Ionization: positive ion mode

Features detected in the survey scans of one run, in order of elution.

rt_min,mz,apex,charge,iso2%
16.72,257.138,1.5e1,-,-
16.72,821.538,1.1e1,-,-
16.72,470.466,1.1e1,-,-
16.73,540.552,3.8e1,-,-
16.73,623.643,3.0e1,-,-
16.73,549.506,2.2e1,-,-
16.73,136.023,1.4e1,-,-
16.74,588.552,4.8e1,-,-
16.74,662.667,4.3e1,-,-
16.74,550.530,4.2e1,-,-
16.74,563.528,2.8e1,-,-
16.74,553.548,2.7e1,-,-
16.74,546.491,2.2e1,-,-
16.74,708.731,1.5e1,-,-
16.74,732.760,1.1e1,-,-
16.74,616.578,4.4e1,-,-
16.74,526.538,3.7e1,-,-
16.74,591.565,3.1e1,-,-
16.74,666.690,2.9e1,-,-
16.74,547.497,2.8e1,-,-
16.74,542.553,2.2e1,-,-
16.74,359.245,1.9e1,-,-
16.74,482.466,1.7e1,-,-
16.74,598.626,1.6e1,-,-
16.74,804.554,1.5e1,-,-
16.75,581.592,4.1e1,-,-
16.75,512.516,3.1e1,-,-
16.75,520.484,2.5e1,-,-
16.75,603.555,2.4e1,-,-
16.75,401.942,1.8e1,-,-
16.75,655.619,1.5e1,-,-
16.76,596.619,5.0e1,-,-
16.76,664.664,3.7e1,1,-
16.76,658.632,3.6e1,-,-
16.76,593.580,3.3e1,-,-
16.76,690.699,2.4e1,-,-
16.76,675.658,1.8e1,-,-
16.76,575.421,1.2e1,-,-
16.76,689.677,1.2e1,-,-
16.77,562.529,4.6e1,-,-
16.77,548.523,3.6e1,-,-
16.77,565.550,3.1e1,-,-
16.77,686.661,3.0e1,-,-
16.77,569.584,2.3e1,-,-
16.77,443.323,1.8e1,-,-
16.77,102.094,1.6e1,-,-
16.77,197.976,1.4e1,-,-
16.77,699.640,1.4e1,-,-
16.77,279.166,1.3e1,-,-
16.77,440.958,1.2e1,-,-
16.78,538.529,3.9e1,-,-
16.78,628.575,2.7e1,-,-
16.78,558.504,2.2e1,-,-
16.78,718.732,1.9e1,-,-
16.78,555.579,1.6e1,-,-
16.78,506.475,1.5e1,-,-
16.78,428.309,1.4e1,-,-
16.78,397.300,1.3e1,-,-
16.79,577.549,3.4e1,-,-
16.79,642.597,2.7e1,-,-
16.79,647.630,2.6e1,-,-
16.79,469.923,2.0e1,-,-
16.79,570.606,2.0e1,-,-
16.79,611.630,1.9e1,-,-
16.79,419.313,1.6e1,-,-
16.79,567.347,1.2e1,-,-
16.79,508.488,2.4e1,-,-
16.79,641.562,2.1e1,-,-
16.79,217.106,2.1e1,-,-
16.80,595.603,4.0e1,-,-
16.80,605.577,3.0e1,-,-
16.80,498.499,2.0e1,-,-
16.80,765.496,1.8e1,-,-
16.80,551.181,1.6e1,-,-
16.80,338.348,1.6e1,-,-
16.81,618.605,5.0e1,-,-
16.81,550.188,2.0e1,-,-
16.81,587.529,2.0e1,-,-
16.81,399.303,1.5e1,-,-
16.82,676.674,4.6e1,-,-
16.82,427.286,4.5e1,-,-
16.82,589.540,2.8e1,-,-
16.82,543.121,2.6e1,-,-
16.82,572.508,2.1e1,-,-
16.82,547.490,2.1e1,-,-
16.83,158.964,4.1e1,-,-
16.83,441.305,3.9e1,-,-
16.83,637.655,2.8e1,-,-
16.83,643.604,2.4e1,-,-
16.83,704.718,2.4e1,-,-
16.83,684.652,1.9e1,-,-
16.83,513.520,1.4e1,-,-
16.83,236.986,1.3e1,-,-
16.84,540.548,4.8e1,-,-
16.84,158.966,4.3e1,-,-
16.84,623.631,3.0e1,-,-
16.84,430.918,2.9e1,-,-
16.84,136.024,1.4e1,-,-
16.84,541.435,1.3e1,-,-
16.85,598.633,1.9e1,-,-
16.85,705.713,1.7e1,-,-
16.85,601.556,1.6e1,-,-
16.85,405.316,1.1e1,-,-
16.85,750.791,1.1e1,-,-
16.85,664.670,4.5e1,-,-
16.85,678.686,3.6e1,-,-
16.85,534.511,3.1e1,-,-
16.85,545.480,1.4e1,-,-
16.86,215.127,3.9e1,-,-
16.86,304.972,3.3e1,-,-
16.86,601.546,2.4e1,-,-
16.86,639.668,2.4e1,-,-
16.86,525.516,1.9e1,-,-
16.86,537.910,1.3e1,-,-
16.86,531.475,1.2e1,-,-
16.87,586.523,2.7e1,-,-
16.87,555.557,2.2e1,-,-
16.87,629.574,1.8e1,-,-
16.88,546.504,2.6e1,-,-
16.88,149.026,1.6e1,-,-
16.88,625.560,1.5e1,-,-
16.88,521.484,1.4e1,-,-
16.88,677.507,1.3e1,-,-
16.88,343.978,1.1e1,-,-
16.89,560.510,2.9e1,-,-
16.89,496.483,2.8e1,-,-
16.89,670.625,2.6e1,-,-
16.89,549.522,2.1e1,-,-
16.89,257.137,1.9e1,-,-
16.89,487.365,1.8e1,-,-
16.89,544.484,1.7e1,-,-
16.90,609.617,4.4e1,-,-
16.90,621.616,4.3e1,-,-
16.90,633.606,3.1e1,-,-
16.90,651.663,2.8e1,-,-
16.90,537.520,2.5e1,-,-
16.90,699.650,1.3e1,-,-
16.90,571.594,1.1e1,-,-
16.90,568.577,5.1e1,1,-
16.90,616.582,4.6e1,-,-
16.90,567.571,3.6e1,-,-
16.90,526.529,2.9e1,-,-
16.90,628.571,2.8e1,-,-
16.90,575.534,2.3e1,-,-
16.90,537.161,2.0e1,-,-
16.90,689.687,1.9e1,-,-
16.90,485.344,1.5e1,-,-
16.90,326.873,1.2e1,-,-
16.91,610.628,4.8e1,-,-
16.91,607.601,4.0e1,-,-
16.91,617.579,3.0e1,-,-
16.91,583.605,2.4e1,-,-
16.91,571.486,1.5e1,-,-
16.92,273.167,4.1e1,-,-
16.92,595.595,3.7e1,-,-
16.92,510.506,3.6e1,-,-
16.92,599.527,2.2e1,-,-
16.92,629.590,1.8e1,-,-
16.92,653.678,1.5e1,-,-
16.92,583.500,1.4e1,-,-
16.93,102.128,2.9e1,-,-
16.93,553.546,2.7e1,-,-
16.93,498.903,1.4e1,-,-
16.93,484.492,1.2e1,-,-
16.94,619.601,3.2e1,-,-
16.94,574.531,3.2e1,-,-
16.94,704.702,2.8e1,1,-
16.94,556.576,2.3e1,-,-
16.94,523.493,2.1e1,-,-
16.94,730.734,1.8e1,-,-
16.94,259.155,1.4e1,-,-
16.95,430.914,3.5e1,-,-
16.95,692.703,2.9e1,-,-
16.95,362.928,2.8e1,-,-
16.95,535.497,2.5e1,-,-
16.95,642.609,2.3e1,-,-
16.96,630.605,4.7e1,-,-
16.96,414.272,4.5e1,-,-
16.96,554.560,3.6e1,-,-
16.96,635.630,2.9e1,-,-
16.96,551.534,2.5e1,-,-
16.96,498.502,2.0e1,-,-
16.96,217.106,1.7e1,-,-
16.96,301.140,1.6e1,-,-
16.96,570.476,1.3e1,-,-
16.96,497.499,1.0e1,-,-
16.96,596.606,5.0e1,-,-
16.96,658.624,3.5e1,-,-
16.96,536.515,3.5e1,-,-
16.96,595.604,2.6e1,-,-
16.96,528.550,1.9e1,-,-
16.96,779.505,1.2e1,-,-
16.97,391.288,3.0e1,-,-
16.97,621.426,2.9e1,-,-
16.97,558.509,2.3e1,-,-
16.97,561.509,2.0e1,-,-
16.97,628.593,1.9e1,-,-
16.98,581.576,3.8e1,-,-
16.98,443.323,2.6e1,-,-
16.98,569.469,2.0e1,-,-
